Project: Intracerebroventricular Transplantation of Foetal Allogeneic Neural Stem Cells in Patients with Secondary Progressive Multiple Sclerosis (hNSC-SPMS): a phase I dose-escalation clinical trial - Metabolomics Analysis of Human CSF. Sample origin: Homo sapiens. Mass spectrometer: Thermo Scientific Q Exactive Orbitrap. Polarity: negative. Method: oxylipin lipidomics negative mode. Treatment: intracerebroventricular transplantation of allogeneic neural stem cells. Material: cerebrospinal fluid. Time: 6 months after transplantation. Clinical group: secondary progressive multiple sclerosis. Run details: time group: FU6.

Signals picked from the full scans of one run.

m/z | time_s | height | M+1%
303.145 | 140 | 4.1e4 | -
363.024 | 140 | 4.0e4 | -
259.083 | 140 | 3.9e4 | -
261.538 | 140 | 3.7e4 | -
239.091 | 140 | 3.2e4 | -
389.182 | 140 | 2.9e4 | -
395.992 | 140 | 2.8e4 | -
303.003 | 140 | 2.7e4 | -
305.088 | 140 | 2.3e4 | -
365.020 | 140 | 2.1e4 | -
269.151 | 140 | 2.1e4 | -
345.156 | 140 | 2.1e4 | -
301.006 | 140 | 1.4e5 | -
260.657 | 140 | 3.2e4 | -
243.088 | 140 | 2.9e4 | -
302.005 | 140 | 2.6e4 | -
292.995 | 140 | 2.1e4 | -
300.026 | 140 | 8.6e4 | -
301.023 | 140 | 6.6e4 | -
353.014 | 140 | 3.2e4 | -
282.995 | 140 | 2.9e4 | -
257.140 | 141 | 6.2e4 | -
273.135 | 142 | 3.9e4 | -
407.208 | 142 | 1.8e5 | 23
331.192 | 142 | 3.4e4 | -
245.140 | 143 | 3.7e4 | -
375.182 | 144 | 4.0e4 | -
428.093 | 144 | 2.7e4 | -
301.145 | 144 | 2.4e4 | -
201.113 | 144 | 2.6e5 | 10
113.096 | 144 | 2.4e5 | 9
411.158 | 144 | 1.9e5 | 24
181.084 | 144 | 1.1e5 | -
243.055 | 144 | 9.4e4 | -
171.055 | 144 | 5.2e4 | -
249.183 | 144 | 2.5e4 | -
358.036 | 144 | 2.5e4 | -
227.077 | 144 | 2.2e4 | -
223.376 | 145 | 1.8e5 | -
291.016 | 145 | 1.3e5 | -
